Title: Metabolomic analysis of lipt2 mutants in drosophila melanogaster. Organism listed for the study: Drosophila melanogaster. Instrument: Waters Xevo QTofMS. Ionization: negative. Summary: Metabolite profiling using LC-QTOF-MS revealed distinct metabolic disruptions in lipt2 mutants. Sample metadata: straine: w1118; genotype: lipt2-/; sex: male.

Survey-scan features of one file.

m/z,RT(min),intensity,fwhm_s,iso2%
120.928,13.86,9.1e0,10,-
103.043,13.86,8.1e0,6,-
132.945,13.87,2.6e1,12,-
112.898,13.87,3.0e0,7,-
74.944,13.90,8.1e0,10,-
143.980,13.90,8.1e0,14,-
99.047,13.91,5.1e0,6,-
215.142,13.91,3.0e0,5,-
92.928,13.92,1.3e1,33,-
128.001,13.92,6.1e0,8,-
170.087,13.92,5.1e0,6,-
142.909,13.92,4.1e0,5,-
168.991,13.93,6.3e0,5,-
101.022,13.93,6.1e0,9,-
73.026,13.94,2.0e0,6,-
118.932,13.99,2.2e1,12,-
157.085,13.99,1.1e1,7,-
94.928,13.99,8.1e0,6,-
117.019,13.99,7.1e0,8,-
99.042,13.99,7.1e0,4,-
87.047,13.99,6.1e0,7,-
272.116,14.00,8.1e0,5,-
114.020,14.00,6.1e0,4,-
142.244,14.00,3.0e0,6,-
191.091,14.01,9.1e0,6,-
172.097,14.01,3.0e0,6,-
391.113,14.02,2.7e1,5,-
155.072,14.02,1.4e1,8,-
197.811,14.02,6.1e0,8,-
224.978,14.02,4.1e0,7,-
158.990,14.04,2.9e1,6,-
129.020,14.04,9.9e0,6,-
308.161,14.04,6.1e0,6,-
187.062,14.04,6.1e0,7,-
288.180,14.05,2.7e1,5,-
157.092,14.05,2.0e1,6,-
108.901,14.05,1.9e1,30,-
110.901,14.05,1.8e1,7,-
416.175,14.05,7.1e0,6,-
145.056,14.05,4.1e0,6,-
120.927,14.06,8.1e0,4,-
103.037,14.06,5.1e0,8,-
280.132,14.07,1.1e1,4,-
235.048,14.07,3.0e0,3,-
168.859,14.07,3.0e0,6,-
142.019,14.08,2.1e1,13,-
269.135,14.08,1.2e1,4,-
121.030,14.08,6.1e0,15,-
111.081,14.08,5.1e0,7,-
374.261,14.09,1.3e1,6,-
87.009,14.09,1.2e1,15,-
144.972,14.09,1.1e1,7,-
203.106,14.09,3.0e0,5,-
111.026,14.09,3.0e0,3,-
277.130,14.11,1.3e1,6,-
309.158,14.11,7.1e0,7,-
134.941,14.11,6.8e0,5,-
137.036,14.11,5.1e0,8,-
96.921,14.11,3.0e0,6,-
110.898,14.12,1.5e1,9,-
134.893,14.12,1.0e1,8,-
60.021,14.12,9.1e0,6,-
376.275,14.12,7.1e0,5,-
202.097,14.13,2.4e1,15,-
201.113,14.13,1.0e1,4,-
218.053,14.13,9.5e0,7,-
133.006,14.13,6.0e0,6,-
179.052,14.13,4.1e0,5,-
199.799,14.13,3.0e0,4,-
184.063,14.14,1.0e1,4,-
168.991,14.14,1.0e1,6,-
204.097,14.14,9.1e0,8,-
99.045,14.15,8.1e0,12,-
115.073,14.15,4.1e0,10,-
226.139,14.16,1.1e1,6,-
165.017,14.16,7.1e0,5,-
61.988,14.16,7.1e0,4,-
120.931,14.16,6.1e0,5,-
136.895,14.16,5.1e0,6,-
157.995,14.18,1.4e1,4,-
85.035,14.18,6.1e0,7,-
185.125,14.19,8.2e0,5,-
322.176,14.20,1.8e1,5,-
182.989,14.21,2.6e1,17,-
209.165,14.21,1.6e1,6,-
104.953,14.21,7.1e0,7,-
197.123,14.21,4.2e0,14,-
155.074,14.23,1.9e1,8,-
377.088,14.23,4.8e0,5,-
308.142,14.25,1.1e1,5,-
87.006,14.25,1.0e1,8,-
165.015,14.25,9.1e0,4,-
102.055,14.25,7.1e0,4,-
143.031,14.26,1.5e1,9,-
108.905,14.26,1.4e1,8,-
105.017,14.26,7.0e0,8,-
68.997,14.27,3.0e0,5,-
169.049,14.28,1.2e1,6,-
133.008,14.28,8.1e0,8,-
345.221,14.28,6.0e0,4,-
115.051,14.28,5.0e0,6,-
108.901,14.29,9.8e0,5,-
317.083,14.30,2.7e1,6,-
212.079,14.30,2.2e1,4,-
160.051,14.30,1.9e1,7,-
173.110,14.30,1.8e1,6,-
212.977,14.30,1.1e1,4,-
170.117,14.30,9.2e0,6,-
89.023,14.32,2.5e1,10,-
310.163,14.33,2.1e1,4,-
191.087,14.33,1.2e1,6,-
154.087,14.34,1.0e1,11,-
180.103,14.34,1.0e1,2,-
111.081,14.34,5.9e0,7,-
115.002,14.36,7.8e0,4,-
377.196,14.42,2.3e1,6,-
74.940,14.42,1.5e1,6,-
415.207,14.42,5.7e0,5,-
184.060,14.43,1.2e1,16,-
171.108,14.43,8.1e0,5,-
90.027,14.43,4.1e0,6,-
386.221,14.46,1.4e1,4,-
119.034,14.47,2.8e1,22,-
240.164,14.47,1.8e1,6,-
322.895,14.47,1.5e1,5,-
214.150,14.47,1.4e1,4,-
347.251,14.47,1.2e1,5,-
128.003,14.47,6.1e0,9,-
136.895,14.47,4.1e0,4,-
240.157,14.48,9.7e0,6,-
73.033,14.48,7.1e0,11,-
99.043,14.49,7.1e0,4,-
559.285,14.49,5.1e0,6,-
241.146,14.50,2.2e1,5,-
213.150,14.50,1.8e1,8,-
87.046,14.51,1.4e1,5,-
155.069,14.51,1.2e1,6,-
241.152,14.53,2.1e1,8,-
479.274,14.53,1.5e1,8,-
157.993,14.53,5.1e0,8,-
332.166,14.54,2.0e1,6,-
128.961,14.54,1.9e1,7,-
144.977,14.55,1.1e1,3,-
386.819,14.56,1.2e1,4,-
133.007,14.57,1.4e1,8,-
134.895,14.57,1.4e1,9,-
92.929,14.57,1.4e1,3,-
239.076,14.57,1.0e1,5,-
74.943,14.58,1.5e1,28,-
137.039,14.58,5.1e0,6,-
134.892,14.60,1.5e1,8,-
159.047,14.60,1.4e1,4,-
173.081,14.60,5.1e0,6,-
313.216,14.61,2.9e1,9,-
451.285,14.61,2.1e1,8,-
474.865,14.61,1.4e1,4,-
449.267,14.61,1.4e1,5,-
142.017,14.61,1.0e1,10,-
132.942,14.61,6.1e0,4,-
350.190,14.62,2.3e1,6,-
135.044,14.62,7.7e0,8,-
61.990,14.62,7.6e0,8,-
168.991,14.62,6.1e0,6,-
236.108,14.63,1.7e1,4,-
352.035,14.63,1.3e1,4,-
169.047,14.63,1.0e1,6,-
354.031,14.63,9.1e0,4,-
265.144,14.64,2.0e1,3,-
359.200,14.65,2.5e1,5,-
240.062,14.65,1.6e1,6,-
94.928,14.65,9.1e0,10,-
201.154,14.67,2.1e1,5,-
377.086,14.67,6.9e0,7,-
541.093,14.68,9.1e0,6,-
158.989,14.68,9.1e0,5,-
117.020,14.68,8.1e0,7,-
525.117,14.69,1.6e1,6,-
155.108,14.69,1.3e1,2,-
543.110,14.69,6.5e0,3,-
313.232,14.70,1.8e1,6,-
87.049,14.70,1.4e1,4,-
108.906,14.70,1.1e1,12,-
479.286,14.71,1.5e1,4,-
60.017,14.71,5.6e0,7,-
639.121,14.72,1.4e1,9,-
87.010,14.72,7.1e0,13,-
351.189,14.74,2.1e1,4,-
142.974,14.74,2.0e1,7,-
255.161,14.74,1.5e1,3,-
195.807,14.74,5.1e0,5,-
226.826,14.74,4.1e0,4,-
481.294,14.76,1.7e1,6,-
331.237,14.77,2.5e1,4,-
551.309,14.77,1.7e1,3,-
283.200,14.79,2.8e1,5,-
225.144,14.79,7.1e0,6,-
312.226,14.81,1.1e1,9,-
128.959,14.82,2.1e1,6,-
108.905,14.82,1.1e1,4,-
94.927,14.82,8.4e0,15,-
